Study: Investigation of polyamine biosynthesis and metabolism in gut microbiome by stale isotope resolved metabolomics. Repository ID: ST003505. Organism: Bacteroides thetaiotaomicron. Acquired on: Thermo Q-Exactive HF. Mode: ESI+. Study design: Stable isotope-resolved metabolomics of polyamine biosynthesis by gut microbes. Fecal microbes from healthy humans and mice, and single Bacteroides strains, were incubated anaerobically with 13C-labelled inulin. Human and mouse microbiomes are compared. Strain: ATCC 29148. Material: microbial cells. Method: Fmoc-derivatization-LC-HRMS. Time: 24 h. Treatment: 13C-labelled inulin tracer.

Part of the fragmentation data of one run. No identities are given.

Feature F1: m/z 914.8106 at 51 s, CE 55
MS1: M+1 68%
strong (>30%): 226.952 158.964 90.977
medium (5-30%): 304.873 242.926 174.938 106.951

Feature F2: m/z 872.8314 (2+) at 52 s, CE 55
strong (>30%): 226.952 158.964

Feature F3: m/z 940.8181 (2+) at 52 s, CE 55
strong (>30%): 226.952 158.964
weak (<5%): 362.926

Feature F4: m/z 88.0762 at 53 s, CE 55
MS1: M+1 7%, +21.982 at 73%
strong (>30%): 88.076
weak (<5%): 85.088 71.013 70.066 56.938

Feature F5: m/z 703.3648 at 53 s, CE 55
strong (>30%): 158.964 90.977
medium (5-30%): 226.952

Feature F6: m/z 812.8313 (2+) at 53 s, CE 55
strong (>30%): 226.952 158.964
medium (5-30%): 242.926 200.953 174.938
weak (<5%): 134.019

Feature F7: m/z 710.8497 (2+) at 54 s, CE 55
strong (>30%): 226.952 158.964
medium (5-30%): 304.880 242.925 202.366 202.354 174.938 106.951

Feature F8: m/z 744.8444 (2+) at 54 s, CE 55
strong (>30%): 226.952 158.964
medium (5-30%): 242.925 200.952 174.938 106.951
weak (<5%): 134.019

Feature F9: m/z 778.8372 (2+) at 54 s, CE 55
strong (>30%): 226.952 158.964
medium (5-30%): 242.926 174.938

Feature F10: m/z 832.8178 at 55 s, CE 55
strong (>30%): 220.935 90.977
medium (5-30%): 304.875 288.922 202.009 158.964
weak (<5%): 671.334 565.727 553.374 276.210 257.100 226.953 66.015 65.958

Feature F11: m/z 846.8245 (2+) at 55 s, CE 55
strong (>30%): 226.952 158.964
medium (5-30%): 242.926 174.938

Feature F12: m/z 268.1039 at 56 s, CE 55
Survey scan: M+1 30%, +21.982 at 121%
strong (>30%): 136.062
weak (<5%): 137.065

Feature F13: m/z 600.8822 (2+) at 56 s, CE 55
strong (>30%): 158.964 90.977
medium (5-30%): 304.880 226.952 203.503
weak (<5%): 376.083 203.515 194.022 159.998

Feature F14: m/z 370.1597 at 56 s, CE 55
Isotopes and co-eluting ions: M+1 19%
strong (>30%): 304.873 257.101 136.049 118.087
medium (5-30%): 254.162 194.130 145.921 120.025 119.135 116.852 74.105 71.091 53.063

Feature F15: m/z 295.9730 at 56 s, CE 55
strong (>30%): 159.998 90.977
medium (5-30%): 192.081 160.035

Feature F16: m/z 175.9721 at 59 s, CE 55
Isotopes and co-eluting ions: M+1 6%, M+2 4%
strong (>30%): 125.003 97.008 70.066
medium (5-30%): 154.811 143.073 106.992 97.060 71.876 66.022 65.987 65.896 54.989

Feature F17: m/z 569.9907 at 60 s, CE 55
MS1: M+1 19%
strong (>30%): 159.998
medium (5-30%): 161.002

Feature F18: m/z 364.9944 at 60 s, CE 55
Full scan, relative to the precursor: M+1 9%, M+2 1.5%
strong (>30%): 159.998

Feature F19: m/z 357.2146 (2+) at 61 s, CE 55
strong (>30%): 216.123 202.108 159.998 159.065 145.050 143.094 123.117 115.039 114.566 102.092 99.045 84.081 81.071
medium (5-30%): 58.066

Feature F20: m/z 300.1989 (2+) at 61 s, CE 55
strong (>30%): 216.123 202.108 159.065 145.050 143.094 123.117 102.092 99.045 84.081 81.071
medium (5-30%): 114.566 110.072 86.097 58.066

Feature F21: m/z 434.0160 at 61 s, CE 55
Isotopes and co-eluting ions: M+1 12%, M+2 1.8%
strong (>30%): 159.998
weak (<5%): 161.002

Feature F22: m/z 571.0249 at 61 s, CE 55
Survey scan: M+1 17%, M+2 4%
strong (>30%): 159.998
weak (<5%): 161.002

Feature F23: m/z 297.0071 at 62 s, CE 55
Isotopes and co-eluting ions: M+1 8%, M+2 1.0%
strong (>30%): 159.998

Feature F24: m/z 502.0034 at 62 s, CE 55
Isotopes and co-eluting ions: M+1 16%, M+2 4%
strong (>30%): 159.998
weak (<5%): 161.002

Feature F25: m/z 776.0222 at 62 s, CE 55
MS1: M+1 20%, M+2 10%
strong (>30%): 159.998
weak (<5%): 161.002

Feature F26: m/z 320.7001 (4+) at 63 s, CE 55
strong (>30%): 261.124 233.129 216.123 202.108 159.065 145.050 143.094 123.117 102.092 99.045
medium (5-30%): 212.017 174.039 120.058 114.566

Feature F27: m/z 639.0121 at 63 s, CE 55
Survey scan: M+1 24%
strong (>30%): 159.998

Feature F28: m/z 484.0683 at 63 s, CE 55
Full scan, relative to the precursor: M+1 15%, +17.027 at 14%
strong (>30%): 159.998
weak (<5%): 210.050 70.066

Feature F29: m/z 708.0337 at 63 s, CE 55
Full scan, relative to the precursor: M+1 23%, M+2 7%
strong (>30%): 159.998

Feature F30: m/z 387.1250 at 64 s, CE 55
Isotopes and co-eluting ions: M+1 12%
strong (>30%): 159.998
weak (<5%): 249.061 203.020 161.002 84.082 81.071

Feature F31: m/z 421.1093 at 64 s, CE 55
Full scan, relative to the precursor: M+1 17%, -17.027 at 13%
strong (>30%): 159.998
weak (<5%): 70.066

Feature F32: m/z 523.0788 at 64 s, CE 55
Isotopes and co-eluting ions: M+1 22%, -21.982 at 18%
strong (>30%): 159.998
medium (5-30%): 249.061
weak (<5%): 70.066

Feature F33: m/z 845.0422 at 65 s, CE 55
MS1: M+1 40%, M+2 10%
strong (>30%): 159.998

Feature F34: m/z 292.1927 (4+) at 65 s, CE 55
strong (>30%): 202.108 145.050 143.094 123.117 102.092 84.081 81.071
medium (5-30%): 227.139 216.123 159.065 126.055 114.566 99.045 85.066

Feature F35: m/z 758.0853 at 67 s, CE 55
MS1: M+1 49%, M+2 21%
strong (>30%): 159.998

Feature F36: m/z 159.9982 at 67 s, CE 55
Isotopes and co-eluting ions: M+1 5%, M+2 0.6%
strong (>30%): 159.998
medium (5-30%): 149.782 142.761 114.709 94.524 77.498 74.250 71.260 71.230 68.412 65.875 65.774

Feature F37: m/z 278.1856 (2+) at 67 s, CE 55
strong (>30%): 136.076 120.081 116.071 70.066 58.066
medium (5-30%): 202.108 145.050 123.117 119.049 107.050 99.045 91.055 84.081 81.071

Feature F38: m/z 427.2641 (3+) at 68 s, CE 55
strong (>30%): 202.108 159.998
medium (5-30%): 216.123 179.086 159.065 145.050 143.094 136.076 128.107 123.117 120.081 115.039 102.092 99.045

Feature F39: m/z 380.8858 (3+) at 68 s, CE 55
strong (>30%): 216.123 202.108 181.092 180.089 179.086 159.998 159.065 145.050 123.117 110.072 102.092 99.045 84.081 81.071

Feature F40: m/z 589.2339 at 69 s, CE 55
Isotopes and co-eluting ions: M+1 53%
strong (>30%): 159.998
medium (5-30%): 70.066
weak (<5%): 86.097

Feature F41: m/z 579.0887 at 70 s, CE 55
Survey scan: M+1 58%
strong (>30%): 159.998
medium (5-30%): 345.064 257.088 70.066
weak (<5%): 304.877

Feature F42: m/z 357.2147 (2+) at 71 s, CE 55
strong (>30%): 216.123 202.108 159.065 145.050 143.094 123.117 115.039 114.566 102.092 99.045 84.081 81.071
medium (5-30%): 70.066 58.066

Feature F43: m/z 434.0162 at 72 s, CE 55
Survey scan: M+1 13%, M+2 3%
strong (>30%): 159.998

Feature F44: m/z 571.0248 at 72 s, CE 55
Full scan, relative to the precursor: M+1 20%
strong (>30%): 159.998

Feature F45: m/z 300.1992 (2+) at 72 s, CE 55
strong (>30%): 202.108 159.065 145.050 143.094 123.117 102.092 99.045 86.097 84.081 81.071
medium (5-30%): 216.123 114.566 70.066 58.066

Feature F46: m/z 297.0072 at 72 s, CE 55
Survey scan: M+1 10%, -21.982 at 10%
strong (>30%): 159.998
medium (5-30%): 273.030 203.024 176.014
weak (<5%): 255.020 136.062

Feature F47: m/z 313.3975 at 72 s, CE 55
strong (>30%): 216.123 202.108 181.092 180.089 179.086 159.998 145.050 123.117
medium (5-30%): 273.030 218.036 175.972 159.065 143.094 130.087

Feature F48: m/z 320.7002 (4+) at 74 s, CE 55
strong (>30%): 216.123 202.108 159.065 145.050 143.094 123.117 114.566 102.092 99.045
medium (5-30%): 261.124 179.086 174.039 120.081 120.058

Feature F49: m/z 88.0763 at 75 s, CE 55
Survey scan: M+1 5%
strong (>30%): 88.076
weak (<5%): 72.045 70.066 66.029 61.081

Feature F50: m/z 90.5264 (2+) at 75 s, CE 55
strong (>30%): 113.964 68.953 65.039 56.966
medium (5-30%): 154.991 131.975 115.965 92.301 87.005 76.516 68.264 68.214 67.511 65.594

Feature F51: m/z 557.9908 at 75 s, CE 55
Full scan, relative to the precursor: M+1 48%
strong (>30%): 159.998
medium (5-30%): 289.970 250.947 144.003 70.066
weak (<5%): 347.963 176.014 72.082

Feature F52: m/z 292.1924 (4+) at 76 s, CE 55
strong (>30%): 213.983 202.107 145.050 143.094 136.076 123.117 102.092 84.081 81.071
medium (5-30%): 247.993 216.124 158.060 114.566 99.045

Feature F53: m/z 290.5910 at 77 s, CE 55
strong (>30%): 202.107 176.013 145.050 143.094 123.117 102.092
medium (5-30%): 273.030 216.123 206.681 190.029 159.998 159.065 126.055 114.566

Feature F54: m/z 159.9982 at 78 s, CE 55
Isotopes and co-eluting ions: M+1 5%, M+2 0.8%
strong (>30%): 159.998
medium (5-30%): 142.065 132.081 130.065 117.057 109.996 97.008 96.981 80.928

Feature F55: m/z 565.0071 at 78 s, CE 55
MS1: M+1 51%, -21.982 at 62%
strong (>30%): 159.998
medium (5-30%): 290.990 70.066
weak (<5%): 309.000 120.081

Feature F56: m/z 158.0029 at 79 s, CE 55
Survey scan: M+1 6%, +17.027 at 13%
strong (>30%): 125.003 106.992 97.008 78.998
medium (5-30%): 148.018 130.008 120.024 72.082
weak (<5%): 132.081 112.076 84.081

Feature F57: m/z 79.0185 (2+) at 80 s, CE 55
strong (>30%): 97.008 56.966
medium (5-30%): 120.024 105.045 95.050 79.022 76.516 67.511 63.999 61.011 53.039
weak (<5%): 138.707 99.012 60.987

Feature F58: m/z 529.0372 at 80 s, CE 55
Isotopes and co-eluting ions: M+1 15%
strong (>30%): 159.998
medium (5-30%): 392.028 295.012 70.066
weak (<5%): 273.030

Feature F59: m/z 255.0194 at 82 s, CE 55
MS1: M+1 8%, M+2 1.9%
strong (>30%): 203.024 176.014
medium (5-30%): 255.019 231.019 199.030 195.113 194.024 167.118 148.019 139.018 121.008 97.008 78.998 55.019

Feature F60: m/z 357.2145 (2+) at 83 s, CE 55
strong (>30%): 216.124 202.108 159.066 145.050 143.094 123.117 115.039 114.566 102.092 99.045 84.081 81.071 70.066
medium (5-30%): 176.014

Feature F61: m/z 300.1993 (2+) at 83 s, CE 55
strong (>30%): 230.024 216.123 202.108 176.014 159.066 145.050 143.094 123.117 102.092 99.045 86.097 84.081 81.071
medium (5-30%): 70.066

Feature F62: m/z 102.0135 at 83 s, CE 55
strong (>30%): 97.008
medium (5-30%): 78.998 60.987

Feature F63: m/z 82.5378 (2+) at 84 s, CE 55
strong (>30%): 100.025 80.035 71.030 56.966 55.055
medium (5-30%): 118.035 82.538 77.009 76.516 72.029 71.530 67.511 62.025 56.050

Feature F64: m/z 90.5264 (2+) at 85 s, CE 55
strong (>30%): 113.964 68.953 56.966
medium (5-30%): 131.975 115.964 108.959 87.005 79.019 77.470 77.374 76.516 72.938 67.511 65.039

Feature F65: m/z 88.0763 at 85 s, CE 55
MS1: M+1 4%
strong (>30%): 88.076
weak (<5%): 74.052 72.045 71.014 70.066 70.023

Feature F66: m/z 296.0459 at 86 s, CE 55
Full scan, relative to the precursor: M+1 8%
strong (>30%): 273.030 255.019 203.025 176.014
medium (5-30%): 296.047 231.020 213.009 199.030 194.024 159.998 97.008 84.960
weak (<5%): 254.035 136.062

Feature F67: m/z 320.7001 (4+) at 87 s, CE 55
strong (>30%): 297.104 291.983 261.124 247.993 216.123 202.107 176.014 159.066 145.050 143.095 123.117 120.058 99.045
medium (5-30%): 205.975

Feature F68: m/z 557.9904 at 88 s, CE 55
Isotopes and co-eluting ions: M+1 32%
strong (>30%): 250.947 159.998 144.003
medium (5-30%): 347.964 304.870 289.970 202.785 202.774
weak (<5%): 249.939 233.944 70.066

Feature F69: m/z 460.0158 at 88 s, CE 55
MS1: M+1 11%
strong (>30%): 159.998
medium (5-30%): 392.028 295.012 273.030
weak (<5%): 255.020 203.025 176.014

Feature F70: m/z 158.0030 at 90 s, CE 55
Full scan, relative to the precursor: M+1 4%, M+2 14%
strong (>30%): 125.003 106.992 97.008 78.998
medium (5-30%): 120.024
weak (<5%): 148.018 130.008

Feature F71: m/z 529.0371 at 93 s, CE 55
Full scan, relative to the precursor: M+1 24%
strong (>30%): 159.998
medium (5-30%): 392.029 304.871 295.013 204.217
weak (<5%): 273.030 70.066

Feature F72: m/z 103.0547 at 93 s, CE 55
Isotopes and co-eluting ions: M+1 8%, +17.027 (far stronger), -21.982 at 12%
strong (>30%): 97.008
medium (5-30%): 103.055 78.998
weak (<5%): 95.050 60.987

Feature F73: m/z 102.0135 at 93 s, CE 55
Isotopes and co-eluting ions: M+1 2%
strong (>30%): 97.008 78.998
medium (5-30%): 60.987

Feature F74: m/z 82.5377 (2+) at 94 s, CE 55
strong (>30%): 71.030 56.966
medium (5-30%): 118.035 100.025 82.538 80.035 72.029 71.530 67.511 59.522 56.050 55.055
weak (<5%): 76.516 62.025

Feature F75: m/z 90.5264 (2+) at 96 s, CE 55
strong (>30%): 113.964 68.953 56.966
medium (5-30%): 131.974 122.112 101.049 88.005 87.005 76.516 72.938 71.930 69.574 67.511 65.039

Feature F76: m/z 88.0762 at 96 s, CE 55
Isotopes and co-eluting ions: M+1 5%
strong (>30%): 88.076
weak (<5%): 70.066 67.953 60.959

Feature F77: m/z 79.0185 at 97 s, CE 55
strong (>30%): 56.966
medium (5-30%): 79.022 76.516 67.511 63.998 60.987 58.506
weak (<5%): 53.039

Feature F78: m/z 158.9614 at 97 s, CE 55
strong (>30%): 125.003 106.992 97.008 78.998
medium (5-30%): 120.024 55.935
weak (<5%): 148.019 130.008 103.055 72.938 60.987

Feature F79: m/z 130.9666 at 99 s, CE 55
strong (>30%): 97.008
medium (5-30%): 120.024 103.055 78.998 71.930 60.987
weak (<5%): 125.961 107.951 89.940 88.113 84.045

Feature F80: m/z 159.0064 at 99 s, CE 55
strong (>30%): 125.003 97.008
medium (5-30%): 148.019 130.008 120.024 106.992 78.998 55.935

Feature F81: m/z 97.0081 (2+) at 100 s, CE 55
strong (>30%): 97.008 56.966 55.935
medium (5-30%): 120.024 79.055 78.998 72.938 70.066 69.034 68.453 67.953 67.453 66.953 55.055

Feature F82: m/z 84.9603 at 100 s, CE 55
strong (>30%): 84.960 56.966
medium (5-30%): 71.953 56.050
weak (<5%): 69.034 67.055

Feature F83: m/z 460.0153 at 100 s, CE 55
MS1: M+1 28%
strong (>30%): 159.998
medium (5-30%): 392.028
weak (<5%): 434.290 273.002 236.206 176.014 63.053

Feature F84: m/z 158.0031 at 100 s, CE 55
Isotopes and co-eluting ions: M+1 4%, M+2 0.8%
strong (>30%): 125.003 106.992 97.008 78.998
medium (5-30%): 120.024
weak (<5%): 148.019 130.008

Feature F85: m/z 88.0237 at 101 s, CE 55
strong (>30%): 70.066

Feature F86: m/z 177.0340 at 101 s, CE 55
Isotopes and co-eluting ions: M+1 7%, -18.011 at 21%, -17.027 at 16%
strong (>30%): 151.055 133.044 125.003 106.992 97.008
medium (5-30%): 177.033 174.071 148.019 139.018 123.024 121.008 120.024 78.998 56.966

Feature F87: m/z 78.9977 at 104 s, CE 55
strong (>30%): 78.998 56.966
medium (5-30%): 76.516 67.511 60.987 58.505
weak (<5%): 72.938 53.039

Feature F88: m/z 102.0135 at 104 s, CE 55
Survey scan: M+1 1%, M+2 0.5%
strong (>30%): 97.008 78.998
medium (5-30%): 60.987

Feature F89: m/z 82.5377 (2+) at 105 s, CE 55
strong (>30%): 71.030 56.966
medium (5-30%): 118.035 100.025 91.543 82.538 80.035 72.029 71.530 67.511 62.025 56.050 55.055
weak (<5%): 94.046

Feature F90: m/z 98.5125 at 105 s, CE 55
strong (>30%): 71.050 68.953 56.966
medium (5-30%): 90.948 87.005 81.071 72.938 70.066
weak (<5%): 81.034 77.958 69.034 57.936 56.943 53.039

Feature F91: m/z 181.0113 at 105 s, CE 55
strong (>30%): 153.070 152.062
medium (5-30%): 174.985 154.074
weak (<5%): 169.065 97.008
